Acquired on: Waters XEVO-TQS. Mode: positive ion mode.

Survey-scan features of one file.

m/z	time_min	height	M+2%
275.348	19.09	4.2e6	-
338.084	19.09	3.6e6	-
338.276	19.09	3.4e6	-
294.937	19.09	3.2e6	-
275.284	19.14	4.5e6	-
247.564	19.14	4.2e6	-
170.804	19.14	3.8e6	-
162.673	19.14	3.7e6	-
163.313	19.14	3.7e6	-
212.161	19.14	3.5e6	-
242.762	19.20	4.3e6	-
202.046	19.20	4.3e6	-
201.022	19.20	4.2e6	-
141.994	19.20	3.9e6	-
346.214	19.25	6.5e6	-
81.555	19.25	4.3e6	-
275.988	19.25	4.0e6	-
336.676	19.25	3.9e6	-
184.312	19.25	3.8e6	-
184.632	19.25	3.7e6	-
207.936	19.25	3.4e6	-
153.006	19.25	3.2e6	-
142.122	19.30	4.9e6	-
211.265	19.30	4.3e6	-
364.139	19.30	4.3e6	-
246.347	19.30	4.1e6	-
200.958	19.30	4.1e6	-
209.792	19.30	3.5e6	-
126.052	19.30	3.5e6	-
226.758	19.30	3.3e6	-
211.201	19.36	4.5e6	-
227.910	19.36	4.1e6	-
185.272	19.36	3.6e6	-
81.619	19.41	5.9e6	-
202.302	19.41	4.3e6	-
202.174	19.41	4.1e6	-
304.220	19.41	4.0e6	-
182.584	19.41	4.0e6	-
193.083	19.41	3.7e6	-
165.234	19.41	3.5e6	-
201.854	19.46	4.0e6	-
211.969	19.46	3.8e6	-
137.960	19.46	3.8e6	-
251.981	19.46	3.5e6	-
208.768	19.46	3.4e6	-
204.735	19.46	3.4e6	-
346.086	19.51	6.7e6	-
226.886	19.51	4.3e6	-
137.896	19.51	3.6e6	-
252.045	19.51	3.6e6	-
146.923	19.57	6.1e6	-
363.819	19.57	3.5e6	-
118.305	19.57	3.4e6	-
210.048	19.62	5.6e6	-
146.603	19.62	4.8e6	-
202.110	19.62	4.7e6	-
153.838	19.62	4.3e6	-
165.042	19.62	4.2e6	-
195.260	19.62	4.2e6	-
125.412	19.62	3.9e6	-
227.782	19.62	3.5e6	-
313.118	19.62	3.4e6	-
304.284	19.67	5.9e6	-
81.747	19.67	4.6e6	-
227.974	19.67	4.3e6	-
81.171	19.67	3.9e6	-
195.068	19.67	3.7e6	-
149.292	19.72	7.0e6	-
345.766	19.72	6.4e6	-
154.158	19.72	5.0e6	-
245.835	19.72	4.0e6	-
201.086	19.72	4.0e6	-
198.589	19.72	3.8e6	-
201.150	19.72	3.8e6	-
202.238	19.72	3.5e6	-
170.868	19.72	3.2e6	-
243.339	19.78	4.5e6	-
209.728	19.78	4.4e6	-
208.896	19.78	4.1e6	-
209.920	19.78	3.9e6	-
98.009	19.78	3.9e6	-
157.551	19.78	3.5e6	-
228.038	19.83	4.7e6	-
252.173	19.83	4.2e6	-
195.196	19.83	4.2e6	-
228.166	19.83	4.2e6	-
212.097	19.83	4.0e6	-
223.941	19.83	3.9e6	-
190.906	19.83	3.8e6	-
312.478	19.83	3.7e6	-
222.916	19.83	3.6e6	-
364.075	19.83	3.6e6	-
211.905	19.83	3.4e6	-
337.892	19.88	4.8e6	-
125.988	19.88	4.0e6	-
171.124	19.88	4.0e6	-
332.643	19.88	3.8e6	-
225.029	19.88	3.6e6	-
227.142	19.94	5.1e6	-
171.252	19.94	4.7e6	-
338.276	19.94	4.5e6	-
337.956	19.94	4.1e6	-
207.296	19.94	3.9e6	-
81.427	19.94	3.8e6	-
251.917	19.94	3.6e6	-
183.288	19.99	5.4e6	-
338.148	19.99	5.0e6	-
182.648	19.99	4.8e6	-
118.113	19.99	4.3e6	-
338.020	19.99	3.8e6	-
327.074	19.99	3.7e6	-
125.924	19.99	3.5e6	-
274.772	20.04	4.9e6	-
170.996	20.04	4.7e6	-
181.303	20.09	6.2e6	-
126.180	20.09	4.9e6	-
338.404	20.09	4.4e6	-
195.324	20.09	4.3e6	-
81.235	20.09	4.3e6	-
211.969	20.09	3.9e6	-
165.298	20.09	3.4e6	-
346.342	20.15	5.0e6	-
199.933	20.15	4.2e6	-
223.813	20.15	4.0e6	-
224.133	20.15	3.9e6	-
153.006	20.15	3.9e6	-
274.644	20.15	3.7e6	-
136.424	20.15	3.6e6	-
304.348	20.20	5.1e6	-
345.830	20.25	7.2e6	-
201.854	20.25	4.9e6	-
207.808	20.25	4.3e6	-
208.064	20.25	3.7e6	-
199.357	20.25	3.4e6	-
338.084	20.30	4.9e6	-
193.019	20.30	4.7e6	-
202.302	20.30	4.2e6	-
295.001	20.30	4.1e6	-
353.960	20.30	3.9e6	-
153.902	20.30	3.8e6	-
242.698	20.30	3.6e6	-
304.284	20.36	5.5e6	-
345.638	20.36	5.2e6	-
224.069	20.36	5.0e6	-
304.028	20.36	5.0e6	-
202.174	20.36	4.9e6	-
210.304	20.36	4.4e6	-
202.238	20.36	4.4e6	-
204.671	20.36	4.2e6	-
208.256	20.36	4.2e6	-
211.329	20.36	4.2e6	-
312.990	20.36	3.9e6	-
191.034	20.36	3.5e6	-
97.945	20.36	3.4e6	-
279.317	20.41	7.2e6	-
227.014	20.41	4.9e6	-
207.872	20.41	4.4e6	-
139.241	20.41	4.3e6	-
190.970	20.41	4.0e6	-
304.476	20.41	3.9e6	-
155.374	20.41	3.7e6	-
239.177	20.41	3.3e6	-
332.643	20.46	5.9e6	-
226.502	20.52	4.4e6	-
138.792	20.52	3.8e6	-
185.336	20.52	3.3e6	-
225.093	20.57	4.9e6	-
295.193	20.57	4.7e6	-
313.182	20.57	4.0e6	-
303.836	20.57	3.9e6	-
274.708	20.57	3.7e6	-
110.046	20.57	3.3e6	-
225.157	20.62	5.4e6	-
333.219	20.62	4.5e6	-
200.061	20.62	4.3e6	-
200.125	20.62	4.1e6	-
199.997	20.62	3.8e6	-
201.790	20.67	5.4e6	-
224.837	20.67	4.9e6	-
170.932	20.67	4.6e6	-
223.108	20.67	4.6e6	-
198.653	20.67	4.3e6	-
243.339	20.67	4.2e6	-
222.916	20.67	4.1e6	-
228.294	20.67	3.4e6	-
124.451	20.67	3.3e6	-
304.156	20.73	5.6e6	-
136.424	20.73	5.4e6	-
195.196	20.73	4.2e6	-
195.260	20.73	4.0e6	-
154.158	20.73	3.9e6	-
224.965	20.73	3.9e6	-
195.068	20.73	3.8e6	-
333.347	20.73	3.8e6	-
209.088	20.78	6.3e6	-
227.142	20.78	5.7e6	-
165.170	20.78	5.7e6	-
248.332	20.78	4.4e6	-
117.985	20.78	4.2e6	-
126.116	20.78	4.2e6	-
